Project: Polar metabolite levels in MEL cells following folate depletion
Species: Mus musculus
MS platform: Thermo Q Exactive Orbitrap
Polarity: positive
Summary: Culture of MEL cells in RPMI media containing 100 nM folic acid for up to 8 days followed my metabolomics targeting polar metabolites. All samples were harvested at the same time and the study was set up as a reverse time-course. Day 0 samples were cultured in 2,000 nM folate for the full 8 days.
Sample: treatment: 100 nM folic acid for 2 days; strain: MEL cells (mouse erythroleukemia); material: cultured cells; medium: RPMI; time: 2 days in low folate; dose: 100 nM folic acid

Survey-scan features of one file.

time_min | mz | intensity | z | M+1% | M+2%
9.76 | 426.046 | 2.7e5 | - | - | -
9.76 | 538.071 | 2.0e5 | - | - | -
9.76 | 433.330 | 1.6e5 | - | - | -
9.78 | 362.039 | 5.5e5 | - | - | -
9.78 | 398.052 | 9.3e4 | - | - | -
9.78 | 433.203 | 8.0e4 | - | - | -
9.78 | 346.061 | 6.8e4 | - | - | -
9.80 | 345.077 | 4.8e5 | - | - | -
9.80 | 363.187 | 2.8e5 | - | - | -
9.80 | 300.092 | 1.9e5 | - | - | -
9.82 | 421.110 | 1.2e5 | - | - | -
9.82 | 356.588 | 9.4e4 | - | - | -
9.82 | 420.071 | 7.0e4 | - | - | -
9.84 | 148.000 | 9.2e5 | - | - | -
9.84 | 369.072 | 4.3e5 | - | - | -
9.84 | 448.120 | 4.2e5 | - | - | -
9.84 | 493.091 | 3.1e5 | - | - | -
9.84 | 279.159 | 3.0e5 | - | - | -
9.84 | 470.143 | 3.0e5 | - | - | -
9.84 | 539.652 | 2.9e5 | - | - | -
9.84 | 494.160 | 2.6e5 | - | - | -
9.85 | 445.071 | 8.8e4 | - | - | -
9.85 | 386.112 | 7.9e4 | - | - | -
9.85 | 353.095 | 7.8e4 | - | - | -
9.87 | 516.126 | 8.1e5 | 1 | 7 | -
9.87 | 446.068 | 7.3e5 | 1 | 10 | -
9.87 | 368.090 | 7.1e5 | - | - | -
9.87 | 317.082 | 6.6e5 | 1 | 7 | 7
9.87 | 297.043 | 3.4e5 | - | - | -
9.87 | 395.160 | 3.1e5 | - | - | -
9.87 | 297.587 | 2.6e5 | - | - | -
9.91 | 170.042 | 7.2e5 | - | - | -
9.91 | 276.573 | 4.1e5 | - | - | -
9.91 | 362.086 | 2.5e5 | - | - | -
9.91 | 368.106 | 2.4e5 | - | - | -
9.91 | 509.092 | 2.4e5 | - | - | -
9.95 | 116.070 | 5.3e5 | - | - | -
9.95 | 405.197 | 2.7e5 | 1 | 7 | -
9.95 | 500.148 | 2.7e5 | - | - | -
9.95 | 294.579 | 2.0e5 | - | - | -
9.95 | 369.094 | 1.9e5 | - | - | -
9.97 | 449.116 | 6.7e4 | - | - | -
9.99 | 345.105 | 7.0e5 | - | - | -
9.99 | 560.078 | 6.0e5 | - | - | -
9.99 | 227.033 | 5.9e5 | - | - | -
9.99 | 263.049 | 4.8e5 | - | - | -
9.99 | 264.047 | 4.2e5 | - | - | -
9.99 | 285.119 | 3.7e5 | - | - | -
9.99 | 279.686 | 2.6e5 | - | - | -
9.99 | 367.094 | 2.2e5 | - | - | -
9.99 | 287.021 | 1.9e5 | - | - | -
9.99 | 297.084 | 1.4e5 | - | - | -
9.99 | 286.113 | 1.4e5 | - | - | -
9.99 | 331.111 | 1.2e5 | - | - | -
10.01 | 336.139 | 8.8e5 | 1 | 22 | 2
10.02 | 351.040 | 6.9e5 | 1 | 21 | -
10.02 | 391.018 | 2.1e5 | - | - | -
10.02 | 291.068 | 1.7e5 | - | - | -
10.02 | 507.112 | 1.7e5 | - | - | -
10.02 | 313.143 | 1.5e5 | - | - | -
10.02 | 274.068 | 1.3e5 | - | - | -
10.02 | 269.211 | 1.3e5 | - | - | -
10.02 | 267.107 | 1.2e5 | - | - | -
10.02 | 534.106 | 1.2e5 | - | - | -
10.02 | 473.188 | 1.1e5 | - | - | -
10.02 | 464.120 | 1.1e5 | - | - | -
10.02 | 436.074 | 1.0e5 | - | - | -
10.02 | 532.384 | 9.5e4 | - | - | -
10.02 | 535.121 | 9.5e4 | - | - | -
10.04 | 358.121 | 2.4e5 | - | - | -
10.06 | 298.039 | 6.7e5 | - | - | -
10.06 | 104.070 | 6.6e5 | - | - | -
10.06 | 74.024 | 4.4e5 | - | - | -
10.06 | 611.100 | 4.1e5 | - | - | -
10.06 | 302.063 | 3.5e5 | - | - | -
10.06 | 256.012 | 3.3e5 | - | - | -
10.06 | 490.176 | 2.7e5 | - | - | -
10.06 | 319.044 | 2.5e5 | - | - | -
10.06 | 309.128 | 2.5e5 | - | - | -
10.06 | 263.002 | 2.2e5 | - | - | -
10.06 | 199.021 | 2.1e5 | - | - | -
10.06 | 365.105 | 1.9e5 | - | - | -
10.06 | 253.008 | 1.9e5 | - | - | -
10.06 | 252.107 | 1.7e5 | - | - | -
10.06 | 284.032 | 1.7e5 | - | - | -
10.06 | 328.124 | 1.1e5 | - | - | -
10.06 | 381.079 | 1.0e5 | - | - | -
10.06 | 346.108 | 9.8e4 | - | - | -
10.06 | 371.325 | 9.5e4 | - | - | -
10.06 | 479.074 | 8.1e4 | - | - | -
10.06 | 332.331 | 7.9e4 | - | - | -
10.06 | 396.163 | 7.3e4 | - | - | -
10.06 | 357.122 | 7.3e4 | - | - | -
10.06 | 476.160 | 7.2e4 | - | - | -
10.06 | 263.145 | 7.2e4 | - | - | -
10.06 | 465.992 | 6.9e4 | - | - | -
10.08 | 378.150 | 2.6e5 | - | - | -
10.08 | 364.063 | 1.5e5 | - | - | -
10.08 | 305.029 | 1.2e5 | - | - | -
10.08 | 266.086 | 1.0e5 | - | - | -
10.08 | 335.063 | 8.0e4 | - | - | -
10.10 | 291.639 | 8.7e5 | 2 | 22 | -
10.10 | 340.027 | 4.8e5 | - | - | -
10.10 | 450.018 | 4.6e5 | 1 | 16 | -
10.10 | 132.065 | 3.5e5 | - | - | -
10.10 | 814.144 | 3.2e5 | - | - | -
10.10 | 271.103 | 3.2e5 | 1 | 4 | -
10.10 | 441.137 | 3.0e5 | - | - | -
10.10 | 194.066 | 2.9e5 | - | - | -
10.10 | 88.076 | 2.6e5 | - | - | -
10.10 | 170.096 | 1.9e5 | - | - | -
10.10 | 348.023 | 1.7e5 | - | - | -
10.10 | 132.102 | 1.7e5 | - | - | -
10.10 | 420.331 | 1.5e5 | - | - | -
10.10 | 105.110 | 1.5e5 | - | - | -
10.10 | 393.290 | 1.4e5 | - | - | -
10.10 | 131.118 | 1.3e5 | - | - | -
10.10 | 415.042 | 1.1e5 | - | - | -
10.10 | 432.237 | 1.1e5 | - | - | -
10.10 | 278.086 | 9.8e4 | - | - | -
10.10 | 366.023 | 9.0e4 | - | - | -
10.10 | 300.201 | 9.0e4 | - | - | -
10.10 | 263.087 | 8.6e4 | - | - | -
10.10 | 524.055 | 8.6e4 | - | - | -
10.10 | 386.191 | 8.4e4 | - | - | -
10.10 | 409.182 | 7.7e4 | - | - | -
10.10 | 341.026 | 7.3e4 | - | - | -
10.10 | 350.326 | 7.3e4 | - | - | -
10.10 | 297.058 | 7.2e4 | - | - | -
10.10 | 349.117 | 7.1e4 | - | - | -
10.14 | 165.088 | 5.6e5 | - | - | -
10.14 | 249.063 | 4.3e5 | - | - | -
10.14 | 766.098 | 3.4e5 | - | - | -
10.14 | 450.005 | 2.3e5 | 1 | 43 | -
10.14 | 491.032 | 2.1e5 | 1 | 28 | -
10.14 | 291.129 | 1.9e5 | - | - | -
10.14 | 786.598 | 1.9e5 | - | - | -
10.14 | 732.552 | 1.9e5 | - | - | -
10.14 | 544.117 | 1.8e5 | 1 | 11 | -
10.14 | 531.136 | 1.5e5 | - | - | -
10.14 | 86.060 | 1.3e5 | - | - | -
10.14 | 280.187 | 1.2e5 | - | - | -
10.14 | 281.062 | 1.2e5 | - | - | -
10.14 | 264.039 | 1.2e5 | - | - | -
10.14 | 331.002 | 1.2e5 | - | - | -
10.14 | 303.129 | 1.2e5 | - | - | -
10.14 | 287.106 | 9.4e4 | - | - | -
10.14 | 256.175 | 9.0e4 | - | - | -
10.14 | 416.177 | 9.0e4 | - | - | -
10.14 | 273.039 | 8.6e4 | - | - | -
10.14 | 524.070 | 8.0e4 | - | - | -
10.14 | 283.068 | 7.4e4 | - | - | -
10.14 | 377.015 | 7.2e4 | - | - | -
10.14 | 252.144 | 7.0e4 | - | - | -
10.14 | 338.900 | 6.8e4 | - | - | -
10.16 | 511.096 | 2.5e5 | 1 | 11 | -
10.16 | 523.087 | 6.9e4 | - | - | -
10.18 | 310.112 | 6.4e5 | 1 | 10 | -
10.18 | 136.062 | 6.1e5 | - | - | -
10.18 | 97.028 | 3.7e5 | - | - | -
10.18 | 284.052 | 3.5e5 | - | - | -
10.18 | 127.061 | 3.4e5 | - | - | -
10.18 | 112.050 | 3.4e5 | - | - | -
10.18 | 250.092 | 3.1e5 | - | - | -
10.18 | 300.645 | 2.8e5 | - | - | -
10.18 | 378.070 | 2.6e5 | - | - | -
10.18 | 377.026 | 2.0e5 | - | - | -
10.18 | 646.153 | 2.0e5 | - | - | -
10.18 | 329.145 | 1.8e5 | - | - | -
10.18 | 120.065 | 1.6e5 | - | - | -
10.18 | 122.071 | 1.6e5 | - | - | -
10.18 | 409.138 | 1.6e5 | - | - | -
10.18 | 256.094 | 1.5e5 | - | - | -
10.18 | 90.091 | 1.2e5 | - | - | -
10.18 | 443.043 | 1.1e5 | - | - | -
10.18 | 383.033 | 1.0e5 | - | - | -
10.18 | 482.405 | 9.6e4 | - | - | -
10.18 | 444.331 | 8.0e4 | - | - | -
10.18 | 276.166 | 6.8e4 | - | - | -
10.19 | 322.043 | 1.8e5 | - | - | -
10.19 | 358.979 | 7.7e4 | - | - | -
10.21 | 138.055 | 7.4e5 | - | - | -
10.21 | 286.103 | 4.3e5 | - | - | -
10.21 | 245.060 | 3.9e5 | - | - | -
10.21 | 479.129 | 3.5e5 | 1 | 8 | -
10.21 | 417.047 | 3.3e5 | - | - | -
10.21 | 760.583 | 3.2e5 | - | - | -
10.21 | 195.123 | 2.3e5 | - | - | -
10.21 | 431.072 | 2.2e5 | - | - | -
10.21 | 418.042 | 1.8e5 | 1 | 5 | -
10.21 | 746.604 | 1.8e5 | - | - | -
10.21 | 486.123 | 1.7e5 | - | - | -
10.21 | 300.084 | 1.5e5 | - | - | -
10.21 | 172.072 | 1.4e5 | - | - | -
10.21 | 275.134 | 1.4e5 | - | - | -
10.21 | 251.166 | 1.2e5 | - | - | -
10.21 | 339.042 | 1.1e5 | - | - | -
10.21 | 498.124 | 1.1e5 | - | - | -
10.21 | 468.016 | 1.0e5 | 1 | 12 | -
10.21 | 489.077 | 9.5e4 | - | - | -
10.21 | 273.119 | 9.2e4 | - | - | -
10.21 | 345.140 | 9.2e4 | - | - | -
10.21 | 519.178 | 8.7e4 | - | - | -
10.21 | 395.027 | 7.2e4 | - | - | -
10.21 | 260.087 | 6.8e4 | - | - | -
10.21 | 389.166 | 6.7e4 | - | - | -
10.23 | 428.178 | 4.1e5 | 1 | 14 | -
10.23 | 258.037 | 1.3e5 | - | - | -
10.25 | 755.140 | 5.5e5 | 1 | 43 | -
10.25 | 946.150 | 5.4e5 | 1 | 30 | -
10.25 | 325.042 | 3.3e5 | 1 | 16 | -
10.25 | 337.040 | 2.4e5 | - | - | -
10.25 | 462.111 | 1.9e5 | - | - | -
10.25 | 634.125 | 1.7e5 | - | - | -
10.25 | 791.153 | 1.6e5 | - | - | -
10.25 | 282.118 | 1.5e5 | - | - | -
10.25 | 332.085 | 9.9e4 | - | - | -
10.25 | 275.052 | 8.5e4 | - | - | -
10.25 | 312.058 | 8.3e4 | - | - | -
10.25 | 758.567 | 7.9e4 | - | - | -
10.25 | 290.268 | 7.5e4 | - | - | -
10.27 | 406.012 | 7.2e4 | 1 | 25 | -
10.29 | 199.180 | 2.3e5 | - | - | -
10.29 | 572.067 | 2.2e5 | - | - | -
10.29 | 158.154 | 2.2e5 | - | - | -
10.29 | 374.041 | 1.8e5 | - | - | -
10.29 | 290.123 | 1.1e5 | - | - | -
10.29 | 115.123 | 1.0e5 | - | - | -
10.29 | 460.268 | 8.5e4 | - | - | -
10.29 | 255.046 | 8.3e4 | - | - | -
10.33 | 422.035 | 7.9e5 | 1 | 8 | -
10.33 | 166.071 | 7.9e5 | - | - | -
10.33 | 405.009 | 7.4e5 | - | - | -
10.33 | 205.082 | 4.9e5 | - | - | -
10.33 | 184.084 | 4.1e5 | - | - | -
10.33 | 144.065 | 3.9e5 | - | - | -
10.33 | 274.091 | 3.7e5 | 1 | 19 | -
10.33 | 192.050 | 3.2e5 | - | - | -
10.33 | 292.102 | 3.1e5 | 1 | 4 | -
10.33 | 399.250 | 3.0e5 | - | - | -
10.33 | 168.065 | 3.0e5 | - | - | -
10.33 | 646.038 | 2.7e5 | - | - | -
10.33 | 761.586 | 1.6e5 | - | - | -
10.33 | 181.083 | 1.5e5 | - | - | -
10.33 | 192.987 | 1.3e5 | - | - | -
10.33 | 509.067 | 1.3e5 | - | - | -
10.33 | 637.135 | 1.3e5 | - | - | -
10.33 | 240.107 | 1.2e5 | - | - | -
10.33 | 318.045 | 1.0e5 | - | - | -
10.33 | 308.061 | 8.7e4 | - | - | -
10.33 | 526.431 | 7.5e4 | - | - | -
10.33 | 456.200 | 7.3e4 | 1 | 15 | -
10.33 | 308.185 | 6.8e4 | - | - | -
10.37 | 171.005 | 6.6e5 | - | - | -
10.37 | 868.137 | 3.6e5 | - | - | -
10.37 | 174.039 | 3.3e5 | - | - | -
10.37 | 273.253 | 2.5e5 | - | - | -
10.37 | 652.051 | 2.2e5 | - | - | -
10.37 | 239.148 | 1.7e5 | - | - | -
10.37 | 950.617 | 1.6e5 | - | - | -
10.37 | 188.032 | 1.5e5 | - | - | -
10.37 | 332.156 | 1.5e5 | - | - | -
10.37 | 126.055 | 1.3e5 | - | - | -
10.37 | 616.074 | 1.1e5 | - | - | -
10.37 | 145.985 | 1.0e5 | - | - | -
10.37 | 248.031 | 9.9e4 | - | - | -
10.37 | 143.154 | 9.1e4 | - | - | -
10.37 | 252.108 | 8.2e4 | - | - | -
10.38 | 492.008 | 2.6e5 | 1 | 7 | -
10.38 | 357.194 | 1.1e5 | - | - | -
10.40 | 191.066 | 5.3e5 | - | - | -
10.40 | 282.034 | 3.3e5 | - | - | -
10.40 | 172.116 | 2.3e5 | - | - | -
10.40 | 173.021 | 1.8e5 | - | - | -
10.40 | 242.042 | 1.6e5 | - | - | -
10.40 | 192.080 | 1.3e5 | - | - | -
10.40 | 513.976 | 1.0e5 | 1 | 12 | -
10.40 | 235.913 | 1.0e5 | - | - | -
10.40 | 361.135 | 1.0e5 | - | - | -
10.40 | 407.095 | 8.7e4 | - | - | -
10.48 | 276.118 | 7.0e5 | 1 | 10 | -
10.48 | 365.113 | 4.0e5 | - | - | -
10.48 | 297.084 | 2.3e5 | 1 | 15 | -
10.48 | 387.094 | 1.9e5 | - | - | -
10.48 | 233.914 | 1.6e5 | - | - | -
10.48 | 148.067 | 1.5e5 | - | - | -
10.48 | 150.112 | 1.0e5 | - | - | -
10.48 | 184.059 | 8.6e4 | - | - | -
10.48 | 86.060 | 6.8e4 | - | - | -
10.52 | 371.036 | 3.6e5 | 1 | 10 | -
10.52 | 258.662 | 2.8e5 | 2 | 43 | -
10.52 | 307.161 | 2.7e5 | 1 | 5 | -
10.52 | 475.214 | 1.9e5 | 1 | 11 | -
10.52 | 346.047 | 1.7e5 | - | - | -
10.52 | 332.075 | 1.6e5 | - | - | -
10.52 | 568.184 | 1.5e5 | - | - | -
10.52 | 139.050 | 1.4e5 | - | - | -
10.52 | 442.185 | 1.2e5 | - | - | -
10.52 | 493.107 | 1.2e5 | 1 | 10 | -
10.52 | 103.955 | 1.2e5 | - | - | -
10.52 | 263.013 | 1.2e5 | - | - | -
10.52 | 262.151 | 1.1e5 | - | - | -
10.52 | 209.077 | 1.0e5 | - | - | -
10.52 | 353.120 | 9.8e4 | - | - | -
10.52 | 232.094 | 8.6e4 | - | - | -
10.52 | 331.076 | 8.4e4 | - | - | -
10.52 | 303.177 | 8.3e4 | - | - | -
10.52 | 288.119 | 7.9e4 | - | - | -
10.52 | 210.196 | 7.5e4 | - | - | -
10.56 | 249.045 | 7.1e5 | - | - | -
10.56 | 137.046 | 5.7e5 | - | - | -
10.56 | 146.165 | 5.1e5 | - | - | -
10.56 | 235.092 | 3.5e5 | - | - | -
10.56 | 187.071 | 3.3e5 | - | - | -
10.56 | 204.134 | 2.5e5 | - | - | -
10.56 | 210.061 | 2.2e5 | - | - | -
10.56 | 347.167 | 1.9e5 | - | - | -
10.56 | 231.026 | 1.8e5 | - | - | -
10.56 | 245.038 | 1.7e5 | - | - | -
10.56 | 234.077 | 1.3e5 | - | - | -
10.56 | 730.236 | 1.2e5 | - | - | -
10.56 | 275.171 | 1.2e5 | - | - | -
10.56 | 255.008 | 1.2e5 | - | - | -
10.56 | 708.255 | 1.1e5 | - | - | -
10.56 | 245.233 | 8.8e4 | - | - | -
10.56 | 143.040 | 8.2e4 | - | - | -
10.56 | 158.117 | 7.9e4 | - | - | -
10.56 | 210.007 | 7.4e4 | - | - | -
10.56 | 311.185 | 6.9e4 | - | - | -
10.60 | 232.140 | 5.0e5 | - | - | -
10.60 | 208.044 | 1.4e5 | - | - | -
10.60 | 289.161 | 1.2e5 | - | - | -
10.60 | 950.332 | 1.2e5 | - | - | -
10.60 | 447.208 | 1.0e5 | - | - | -
10.60 | 298.079 | 9.1e4 | - | - | -
10.61 | 261.155 | 1.5e5 | - | - | -
10.63 | 262.103 | 5.9e5 | 1 | 18 | 6
10.63 | 409.111 | 4.3e5 | 1 | 15 | -
10.63 | 237.108 | 3.7e5 | - | - | -
10.63 | 186.062 | 2.7e5 | - | - | -
10.63 | 142.026 | 2.3e5 | - | - | -
10.63 | 184.082 | 2.1e5 | - | - | -
10.63 | 253.008 | 1.8e5 | - | - | -
10.63 | 706.511 | 1.4e5 | - | - | -
10.63 | 261.144 | 1.3e5 | - | - | -
10.63 | 276.155 | 1.1e5 | - | - | -
10.63 | 141.041 | 1.0e5 | - | - | -
10.63 | 705.793 | 7.1e4 | - | - | -
10.63 | 293.084 | 7.1e4 | - | - | -
10.63 | 222.097 | 7.1e4 | - | - | -
10.65 | 461.199 | 1.5e5 | 1 | 23 | -
10.65 | 433.192 | 7.0e4 | - | - | -
10.67 | 190.107 | 4.2e5 | - | - | -
10.67 | 97.028 | 2.2e5 | - | - | -
10.67 | 706.225 | 2.2e5 | - | - | -
10.67 | 248.053 | 1.5e5 | - | - | -
10.67 | 184.080 | 1.4e5 | - | - | -
10.67 | 149.013 | 6.8e4 | - | - | -
10.69 | 338.076 | 5.0e5 | - | - | -
10.71 | 221.077 | 8.3e5 | - | - | -
10.71 | 213.016 | 1.9e5 | - | - | -
10.71 | 504.964 | 1.7e5 | 1 | 16 | 20
10.71 | 329.156 | 8.8e4 | - | - | -
10.73 | 500.023 | 3.6e5 | 1 | 11 | -
10.73 | 270.064 | 3.5e5 | 1 | 12 | -
10.75 | 617.947 | 3.7e5 | - | - | -
10.75 | 145.049 | 3.6e5 | - | - | -
10.75 | 386.095 | 3.5e5 | 1 | 11 | -
10.75 | 142.948 | 3.2e5 | - | - | -
10.75 | 618.072 | 2.8e5 | - | - | -
10.75 | 482.996 | 2.2e5 | - | - | -
10.75 | 268.102 | 1.8e5 | - | - | -
10.75 | 203.006 | 1.6e5 | - | - | -
10.75 | 124.087 | 1.4e5 | - | - | -
10.75 | 212.032 | 1.1e5 | - | - | -
10.75 | 617.696 | 9.9e4 | - | - | -
10.75 | 269.211 | 9.3e4 | - | - | -
10.75 | 180.087 | 8.8e4 | - | - | -
10.75 | 373.911 | 8.6e4 | - | - | -
10.75 | 276.084 | 7.9e4 | - | - | -
10.75 | 319.160 | 7.6e4 | - | - | -
10.75 | 380.857 | 6.9e4 | - | - | -
10.77 | 484.096 | 1.9e5 | 1 | 21 | -
10.79 | 283.018 | 7.1e5 | 1 | 8 | -
10.79 | 278.063 | 4.7e5 | - | - | -
10.79 | 176.961 | 3.8e5 | - | - | -
10.79 | 248.087 | 3.6e5 | - | - | -
10.79 | 306.094 | 3.3e5 | 1 | 4 | -
10.79 | 253.102 | 1.9e5 | - | - | -
10.79 | 275.934 | 1.6e5 | - | - | -
10.79 | 705.938 | 1.5e5 | - | - | -
10.79 | 430.861 | 1.4e5 | - | - | -
10.79 | 196.081 | 1.2e5 | - | - | -
10.79 | 225.071 | 9.0e4 | - | - | -
10.79 | 332.884 | 7.3e4 | - | - | -
10.79 | 212.212 | 7.3e4 | - | - | -
10.79 | 305.109 | 6.8e4 | - | - | -
10.83 | 109.028 | 3.7e5 | - | - | -
10.83 | 357.055 | 3.6e5 | 1 | 12 | -
10.83 | 207.005 | 2.4e5 | - | - | -
